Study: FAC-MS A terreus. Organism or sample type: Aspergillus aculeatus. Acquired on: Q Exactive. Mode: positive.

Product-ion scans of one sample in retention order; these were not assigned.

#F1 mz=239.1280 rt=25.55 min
LARGE, above 15% of base peak: 59.050 / 103.076 / 105.034 / 163.076
SMALL, below 15%: 69.071 / 74.097 / 81.071 / 89.060 / 91.055 / 95.086 / 106.037 / 107.086 / 109.102 / 119.086 / 123.044 / 123.117 / 133.086 / 147.102 / 149.060 / 164.079 / 195.123 / 221.085 / 221.118 / 223.154

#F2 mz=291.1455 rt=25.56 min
LARGE, above 15% of base peak: 102.056 / 102.067 / 126.067 / 144.077 / 273.135 / 291.145
SMALL, below 15%: 74.097 / 84.056 / 103.059 / 114.067 / 119.086 / 125.083 / 127.070 / 127.112 / 131.049 / 143.093 / 145.080 / 145.101 / 148.076 / 151.112 / 162.088 / 173.133 / 193.123 / 219.175 / 237.114 / 237.185 / 255.124 / 274.138

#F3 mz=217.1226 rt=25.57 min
LARGE, above 15% of base peak: 69.071 / 89.060 / 111.117 / 171.117 / 189.128 / 217.123
SMALL, below 15%: 61.041 / 71.086 / 73.066 / 83.050 / 83.086 / 95.086 / 112.121 / 119.086 / 129.070 / 129.128 / 133.101 / 143.086 / 147.081 / 156.094 / 157.102 / 161.096 / 161.133 / 173.081 / 175.112 / 188.083 / 189.091 / 199.112

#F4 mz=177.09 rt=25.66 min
LARGE, above 15% of base peak: 128.951 / 135.946 / 149.023
SMALL, below 15%: 55.935 / 59.050 / 70.959 / 88.969 / 90.948 / 95.086 / 96.962 / 101.060 / 107.951 / 113.060 / 114.972 / 117.070 / 117.935 / 131.086 / 141.055 / 142.058 / 146.961 / 149.096 / 150.027 / 153.956 / 158.962 / 159.081 / 159.117 / 159.946 / 177.091

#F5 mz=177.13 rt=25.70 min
LARGE, above 15% of base peak: 128.951 / 135.946 / 149.024 / 177.128
SMALL, below 15%: 55.935 / 59.050 / 70.959 / 88.969 / 90.948 / 96.962 / 101.060 / 107.951 / 113.964 / 114.972 / 115.076 / 117.070 / 117.935 / 125.961 / 131.086 / 141.055 / 146.962 / 149.096 / 150.027 / 153.956 / 158.962 / 159.081 / 159.117 / 159.946

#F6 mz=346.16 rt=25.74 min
LARGE, above 15% of base peak: 70.066 / 116.071 / 161.096 / 189.091 / 203.107 / 346.165
SMALL, below 15%: 71.069 / 74.097 / 86.097 / 98.985 / 117.074 / 119.086 / 133.101 / 147.081 / 147.117 / 157.102 / 162.100 / 173.133 / 174.068 / 175.112 / 185.096 / 187.112 / 187.144 / 190.095 / 201.128 / 204.110 / 213.091 / 231.102

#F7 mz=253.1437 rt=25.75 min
LARGE, above 15% of base peak: 157.101 / 161.096 / 161.133 / 171.117 / 175.112 / 177.091 / 189.128 / 199.112 / 217.123 / 235.133
SMALL, below 15%: 83.050 / 119.086 / 131.086 / 133.065 / 133.102 / 142.078 / 143.086 / 145.101 / 147.081 / 147.117 / 163.112 / 173.096 / 176.115 / 178.095 / 189.091 / 190.131 / 193.123 / 218.126

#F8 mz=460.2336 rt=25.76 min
LARGE, above 15% of base peak: 89.060 / 119.086 / 133.086 / 173.133 / 201.128 / 242.103 / 442.223
SMALL, below 15%: 70.066 / 72.082 / 86.097 / 116.071 / 120.089 / 128.071 / 131.086 / 145.102 / 148.994 / 172.088 / 173.096 / 174.136 / 183.117 / 195.066 / 202.131 / 223.060 / 243.106 / 260.113 / 292.032 / 328.191 / 443.228

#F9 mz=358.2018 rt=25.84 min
LARGE, above 15% of base peak: 87.045 / 91.055 / 115.039 / 149.024
SMALL, below 15%: 57.071 / 69.071 / 70.066 / 71.086 / 74.097 / 81.071 / 83.086 / 86.097 / 92.058 / 95.086 / 97.102 / 109.102 / 116.071 / 119.086 / 121.102 / 123.117 / 133.050 / 135.117 / 150.027 / 173.133 / 187.112 / 200.140 / 201.128 / 213.185

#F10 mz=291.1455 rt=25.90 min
LARGE, above 15% of base peak: 102.056 / 102.067 / 126.067 / 144.077 / 273.135 / 291.145
SMALL, below 15%: 74.097 / 95.086 / 103.059 / 109.102 / 119.086 / 125.083 / 127.112 / 131.049 / 145.101 / 148.076 / 151.112 / 162.087 / 173.133 / 175.112 / 193.122 / 197.118 / 201.128 / 201.164 / 219.175 / 221.117 / 237.185 / 255.124

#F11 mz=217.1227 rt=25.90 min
LARGE, above 15% of base peak: 69.071 / 89.060 / 111.117 / 217.123
SMALL, below 15%: 57.071 / 61.041 / 71.050 / 71.086 / 73.066 / 74.097 / 83.086 / 85.102 / 95.086 / 112.121 / 119.086 / 129.070 / 129.128 / 155.071 / 157.102 / 161.096 / 171.117 / 173.081 / 175.112 / 188.084 / 189.055 / 189.092 / 189.128 / 199.112

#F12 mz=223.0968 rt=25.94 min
LARGE, above 15% of base peak: 149.024 / 177.055
SMALL, below 15%: 59.050 / 89.060 / 103.076 / 105.034 / 150.027 / 178.058 / 178.086

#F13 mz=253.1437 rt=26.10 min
LARGE, above 15% of base peak: 133.101 / 157.102 / 161.096 / 161.133 / 171.117 / 175.112 / 177.091 / 189.128 / 199.112 / 217.123 / 235.133
SMALL, below 15%: 81.071 / 83.050 / 95.086 / 105.070 / 119.086 / 143.086 / 145.101 / 147.081 / 147.117 / 150.027 / 159.117 / 163.112 / 173.096 / 176.115 / 190.131 / 193.123 / 218.126

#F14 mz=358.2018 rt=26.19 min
LARGE, above 15% of base peak: 70.066 / 87.045 / 91.055 / 115.039 / 116.071 / 149.024
SMALL, below 15%: 57.071 / 67.055 / 69.071 / 71.086 / 74.097 / 81.071 / 83.086 / 86.097 / 95.086 / 97.102 / 98.061 / 109.102 / 119.086 / 121.102 / 133.050 / 135.117 / 143.118 / 173.097 / 173.133 / 187.112 / 201.128 / 213.185

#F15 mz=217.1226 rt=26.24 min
LARGE, above 15% of base peak: 69.071 / 89.060 / 111.117 / 217.123
SMALL, below 15%: 57.071 / 61.041 / 71.086 / 73.066 / 74.097 / 83.086 / 85.102 / 95.086 / 112.121 / 119.086 / 129.070 / 129.128 / 143.086 / 145.101 / 155.070 / 157.102 / 161.096 / 171.117 / 173.081 / 175.112 / 188.084 / 189.092 / 189.128 / 199.112

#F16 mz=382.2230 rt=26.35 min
LARGE, above 15% of base peak: 70.066 / 116.071
SMALL, below 15%: 71.069 / 117.074 / 145.101 / 172.097 / 173.096 / 175.075 / 175.112 / 185.096 / 185.133 / 191.107 / 203.107 / 203.143 / 213.091 / 213.128 / 221.073 / 231.138 / 232.142 / 249.067 / 249.079 / 249.149 / 250.080 / 251.092 / 328.191 / 346.201 / 364.212 / 382.222

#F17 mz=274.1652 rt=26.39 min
LARGE, above 15% of base peak: 81.071 / 86.061 / 104.108 / 128.082 / 152.071 / 220.133 / 238.144 / 256.155
SMALL, below 15%: 61.041 / 69.071 / 74.097 / 86.097 / 95.086 / 109.102 / 110.072 / 125.060 / 128.107 / 130.087 / 133.101 / 153.055 / 154.086 / 170.118 / 172.097 / 193.123 / 210.149 / 221.118 / 221.137 / 221.154

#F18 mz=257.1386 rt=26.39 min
LARGE, above 15% of base peak: 74.097 / 95.086 / 109.102 / 113.060 / 133.101 / 147.117 / 163.076 / 175.112 / 179.107 / 183.102 / 193.123 / 197.118 / 203.107 / 211.133 / 221.118
SMALL, below 15%: 69.071 / 81.071 / 105.034 / 105.070 / 107.086 / 115.076 / 123.081 / 137.096 / 161.096 / 165.091 / 165.127 / 222.121 / 239.128

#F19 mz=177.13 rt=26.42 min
LARGE, above 15% of base peak: 128.951 / 135.946 / 149.024 / 177.128
SMALL, below 15%: 55.935 / 59.050 / 88.969 / 90.948 / 95.086 / 96.962 / 101.060 / 107.951 / 113.964 / 114.972 / 115.076 / 117.070 / 117.935 / 125.961 / 131.086 / 135.081 / 146.961 / 149.096 / 150.027 / 153.956 / 158.962 / 159.081 / 159.117 / 159.946

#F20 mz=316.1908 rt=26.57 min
LARGE, above 15% of base peak: 119.086 / 131.086 / 173.097 / 173.133 / 201.128
SMALL, below 15%: 70.066 / 116.071 / 120.089 / 132.089 / 145.101 / 158.110 / 159.081 / 172.089 / 174.100 / 174.136 / 183.117 / 202.131 / 316.191

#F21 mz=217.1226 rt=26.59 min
LARGE, above 15% of base peak: 69.071 / 89.060 / 111.117 / 171.117 / 199.112 / 217.123
SMALL, below 15%: 61.040 / 71.086 / 73.066 / 83.086 / 95.086 / 105.070 / 129.070 / 129.128 / 143.086 / 145.101 / 155.070 / 156.094 / 157.102 / 159.081 / 159.117 / 161.096 / 175.112 / 184.089 / 187.112 / 188.083 / 189.091 / 189.128

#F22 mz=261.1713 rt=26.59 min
LARGE, above 15% of base peak: 114.103 / 115.087 / 131.049 / 201.139 / 202.123 / 244.145 / 261.171
SMALL, below 15%: 57.071 / 61.041 / 72.082 / 74.097 / 81.071 / 95.086 / 97.065 / 109.102 / 116.071 / 119.086 / 121.102 / 123.081 / 131.086 / 132.053 / 143.107 / 169.086 / 197.096 / 203.126 / 217.050 / 219.149 / 245.148

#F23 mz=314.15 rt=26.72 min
LARGE, above 15% of base peak: 91.055 / 149.024
SMALL, below 15%: 92.058 / 119.086 / 120.081 / 149.060 / 150.027 / 171.117 / 173.096 / 173.133 / 199.112 / 201.128

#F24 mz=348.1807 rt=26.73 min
LARGE, above 15% of base peak: 70.066 / 116.071 / 173.096 / 187.112
SMALL, below 15%: 71.069 / 117.074 / 119.086 / 131.086 / 135.081 / 145.101 / 149.096 / 159.081 / 159.117 / 163.076 / 163.112 / 173.133 / 175.076 / 188.121 / 189.091 / 191.107 / 199.112 / 201.128 / 205.123 / 207.102 / 215.107 / 216.115 / 233.118 / 348.181

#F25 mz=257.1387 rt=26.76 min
LARGE, above 15% of base peak: 113.060 / 133.101 / 175.112 / 179.107 / 183.102 / 193.123 / 197.118 / 203.107 / 211.133 / 221.117
SMALL, below 15%: 69.071 / 95.086 / 97.065 / 107.086 / 109.102 / 115.076 / 119.086 / 137.096 / 143.070 / 147.081 / 147.117 / 161.096 / 163.076 / 165.091 / 165.128 / 194.126 / 222.121 / 239.128

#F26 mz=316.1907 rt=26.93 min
LARGE, above 15% of base peak: 119.086 / 131.086 / 173.096 / 173.133 / 201.128
SMALL, below 15%: 70.066 / 116.071 / 120.089 / 132.089 / 145.101 / 157.101 / 158.109 / 159.081 / 171.117 / 172.088 / 174.100 / 174.136 / 183.117 / 202.131 / 316.191

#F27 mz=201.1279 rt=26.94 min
LARGE, above 15% of base peak: 119.086 / 131.086 / 145.101 / 172.089 / 173.096 / 173.133 / 201.128
SMALL, below 15%: 81.071 / 105.070 / 117.070 / 120.089 / 128.144 / 132.089 / 143.086 / 144.094 / 145.065 / 146.105 / 155.086 / 157.102 / 158.073 / 158.109 / 159.081 / 168.094 / 171.117 / 174.100 / 174.136 / 183.117 / 186.104

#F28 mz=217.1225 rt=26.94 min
LARGE, above 15% of base peak: 69.071 / 89.060 / 111.117 / 171.117 / 199.112 / 217.123
SMALL, below 15%: 61.040 / 71.050 / 71.086 / 73.066 / 83.086 / 95.086 / 119.086 / 129.070 / 129.128 / 143.086 / 145.101 / 147.081 / 147.117 / 155.070 / 156.094 / 157.101 / 161.096 / 173.081 / 175.112 / 188.083 / 189.091 / 189.128

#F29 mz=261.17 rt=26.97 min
LARGE, above 15% of base peak: 114.103 / 115.087 / 131.049 / 201.139 / 202.123 / 244.145 / 261.171
SMALL, below 15%: 61.040 / 70.066 / 72.082 / 81.071 / 90.948 / 95.086 / 98.061 / 107.086 / 109.102 / 116.071 / 116.090 / 123.081 / 143.107 / 151.075 / 169.086 / 189.127 / 203.126 / 215.107 / 217.050 / 219.149 / 245.148

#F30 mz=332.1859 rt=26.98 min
LARGE, above 15% of base peak: 70.066 / 116.071 / 171.117 / 175.112 / 187.112 / 189.091 / 189.128 / 199.112 / 217.123
SMALL, below 15%: 67.055 / 83.050 / 111.045 / 119.086 / 143.086 / 145.101 / 147.081 / 147.117 / 156.094 / 157.101 / 159.117 / 161.096 / 161.133 / 173.096 / 173.133 / 176.115 / 188.083 / 201.127 / 332.186

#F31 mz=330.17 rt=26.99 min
LARGE, above 15% of base peak: 70.066 / 187.112 / 215.107
SMALL, below 15%: 71.069 / 91.055 / 98.985 / 105.070 / 116.071 / 117.070 / 131.086 / 149.024 / 159.081 / 159.117 / 169.101 / 173.097 / 188.115 / 197.096 / 216.110 / 330.170

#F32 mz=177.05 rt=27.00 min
LARGE, above 15% of base peak: 128.951 / 135.945 / 149.023
SMALL, below 15%: 55.935 / 59.050 / 70.959 / 88.969 / 90.948 / 95.086 / 96.961 / 101.060 / 107.951 / 114.972 / 115.076 / 117.070 / 117.935 / 125.961 / 131.086 / 146.961 / 149.096 / 150.027 / 153.956 / 158.961 / 159.081 / 159.117 / 159.946

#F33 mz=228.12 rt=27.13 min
LARGE, above 15% of base peak: 182.118 / 210.113
SMALL, below 15%: 67.055 / 69.034 / 69.071 / 81.071 / 83.050 / 83.086 / 93.070 / 95.086 / 107.086 / 108.045 / 109.102 / 111.045 / 121.102 / 123.081 / 128.951 / 135.117 / 149.060 / 163.940 / 167.107 / 173.133 / 183.122 / 187.112 / 201.128 / 211.111

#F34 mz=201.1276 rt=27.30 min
LARGE, above 15% of base peak: 119.086 / 131.086 / 145.101 / 172.088 / 173.096 / 173.133 / 201.128
SMALL, below 15%: 81.071 / 105.070 / 120.089 / 128.144 / 129.070 / 132.089 / 143.086 / 144.094 / 145.065 / 146.104 / 155.086 / 157.101 / 158.073 / 158.109 / 159.081 / 168.094 / 171.117 / 174.099 / 174.136 / 183.117 / 186.104

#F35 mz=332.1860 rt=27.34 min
LARGE, above 15% of base peak: 70.066 / 116.071 / 171.117 / 175.112 / 189.128 / 199.112 / 217.123
SMALL, below 15%: 67.055 / 71.069 / 83.050 / 111.045 / 119.086 / 147.081 / 156.094 / 157.102 / 161.096 / 161.133 / 173.096 / 173.133 / 176.115 / 187.112 / 189.092 / 190.131 / 201.128 / 216.110 / 218.126 / 316.191 / 332.186

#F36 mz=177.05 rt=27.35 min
LARGE, above 15% of base peak: 128.951 / 149.024
SMALL, below 15%: 55.935 / 59.050 / 70.959 / 87.045 / 88.969 / 90.948 / 95.086 / 96.962 / 101.060 / 107.951 / 114.972 / 115.076 / 117.070 / 117.935 / 125.962 / 131.086 / 135.946 / 146.961 / 150.027 / 153.956 / 158.962 / 159.081 / 159.117 / 159.946

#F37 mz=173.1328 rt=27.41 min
LARGE, above 15% of base peak: 131.086 / 173.133
SMALL, below 15%: 67.055 / 81.071 / 95.086 / 100.113 / 105.070 / 109.102 / 117.070 / 119.086 / 128.144 / 132.089 / 137.060 / 144.094 / 145.101 / 146.105 / 158.109 / 171.117

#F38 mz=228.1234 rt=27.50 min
LARGE, above 15% of base peak: 182.118 / 210.113
SMALL, below 15%: 69.034 / 69.071 / 81.071 / 83.050 / 93.070 / 95.086 / 109.102 / 111.044 / 121.102 / 128.951 / 139.112 / 149.060 / 163.940 / 167.107 / 183.122 / 211.113

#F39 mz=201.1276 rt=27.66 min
LARGE, above 15% of base peak: 119.086 / 131.086 / 145.101 / 172.088 / 173.096 / 173.133 / 201.128
SMALL, below 15%: 105.070 / 117.070 / 120.089 / 129.070 / 132.089 / 143.086 / 144.093 / 145.065 / 146.105 / 155.086 / 157.101 / 158.073 / 158.109 / 159.080 / 168.093 / 171.117 / 174.100 / 174.136 / 183.117 / 186.104

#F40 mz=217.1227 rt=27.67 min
LARGE, above 15% of base peak: 69.071 / 89.060 / 111.117 / 143.086 / 156.094 / 157.102 / 171.117 / 189.128 / 199.112 / 217.123
SMALL, below 15%: 73.066 / 83.050 / 95.086 / 105.070 / 119.086 / 123.081 / 129.070 / 129.128 / 131.086 / 145.101 / 159.081 / 159.117 / 161.096 / 175.112 / 184.088 / 187.112 / 188.083 / 189.092

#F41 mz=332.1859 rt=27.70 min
LARGE, above 15% of base peak: 70.066 / 116.071 / 171.117 / 175.112 / 189.128 / 217.123
SMALL, below 15%: 67.055 / 71.069 / 83.050 / 111.045 / 117.074 / 119.086 / 131.086 / 143.086 / 145.101 / 156.094 / 161.096 / 161.133 / 173.097 / 173.133 / 187.112 / 188.083 / 189.091 / 190.131 / 199.112 / 201.128 / 218.126 / 332.186

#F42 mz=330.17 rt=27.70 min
LARGE, above 15% of base peak: 70.066 / 91.055 / 105.070 / 116.071 / 159.081 / 159.117 / 169.101 / 187.112 / 215.107
SMALL, below 15%: 71.069 / 98.985 / 114.055 / 117.070 / 131.086 / 143.086 / 145.101 / 149.024 / 158.073 / 160.120 / 170.105 / 173.096 / 173.133 / 182.073 / 188.114 / 197.096 / 209.105 / 216.110 / 330.170

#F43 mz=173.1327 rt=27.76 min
LARGE, above 15% of base peak: 131.086 / 173.133
SMALL, below 15%: 100.113 / 105.070 / 109.102 / 119.086 / 132.089 / 144.094 / 145.101 / 146.105 / 158.109 / 171.117

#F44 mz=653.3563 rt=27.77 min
LARGE, above 15% of base peak: 138.053 / 338.172
SMALL, below 15%: 70.066 / 116.071 / 119.086 / 139.056 / 173.133 / 201.128 / 223.110 / 224.113 / 241.120 / 269.115 / 339.176

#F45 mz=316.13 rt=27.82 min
LARGE, above 15% of base peak: 119.086 / 131.086 / 173.096 / 173.133 / 201.128
SMALL, below 15%: 70.066 / 116.071 / 145.101 / 157.101 / 158.109 / 159.081 / 171.117 / 172.088 / 174.136 / 183.117 / 202.131

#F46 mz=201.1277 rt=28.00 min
LARGE, above 15% of base peak: 119.086 / 131.086 / 145.101 / 172.088 / 173.096 / 173.133 / 201.128
SMALL, below 15%: 83.050 / 105.070 / 120.089 / 128.144 / 132.089 / 142.078 / 143.086 / 144.094 / 145.065 / 146.105 / 155.086 / 157.101 / 158.073 / 158.109 / 159.081 / 168.094 / 171.117 / 174.100 / 174.136 / 183.117 / 186.104

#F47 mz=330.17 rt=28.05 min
LARGE, above 15% of base peak: 70.066 / 116.071 / 145.101 / 159.081 / 159.117 / 187.112 / 209.105 / 215.107
SMALL, below 15%: 91.055 / 105.070 / 117.070 / 119.086 / 131.086 / 149.024 / 160.120 / 164.107 / 169.101 / 172.089 / 173.096 / 173.133 / 174.068 / 187.075 / 188.115 / 197.096 / 210.108 / 216.110 / 233.118 / 330.170

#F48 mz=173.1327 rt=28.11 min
LARGE, above 15% of base peak: 131.086 / 173.133
SMALL, below 15%: 109.102 / 114.071 / 119.086 / 132.089 / 144.093 / 145.101 / 146.105 / 148.994 / 158.109

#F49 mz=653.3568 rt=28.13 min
LARGE, above 15% of base peak: 138.053 / 338.172 / 339.176
SMALL, below 15%: 116.071 / 119.086 / 139.056 / 173.133 / 201.128 / 223.110 / 224.113 / 241.120 / 242.124 / 269.115

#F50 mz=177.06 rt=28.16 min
LARGE, above 15% of base peak: 128.951 / 149.024
SMALL, below 15%: 55.935 / 59.050 / 81.071 / 88.969 / 90.948 / 95.086 / 96.962 / 101.060 / 107.951 / 114.972 / 117.070 / 117.935 / 121.102 / 131.086 / 135.946 / 146.962 / 149.096 / 150.027 / 153.956 / 158.962 / 159.081 / 159.117 / 159.946

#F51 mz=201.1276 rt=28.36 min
LARGE, above 15% of base peak: 119.086 / 131.086 / 145.101 / 172.089 / 173.096 / 173.133 / 201.128
SMALL, below 15%: 105.070 / 120.089 / 129.070 / 132.089 / 142.078 / 143.086 / 144.093 / 145.065 / 146.105 / 155.086 / 157.102 / 158.073 / 158.109 / 159.081 / 168.094 / 171.117 / 174.100 / 174.136 / 183.117 / 186.104
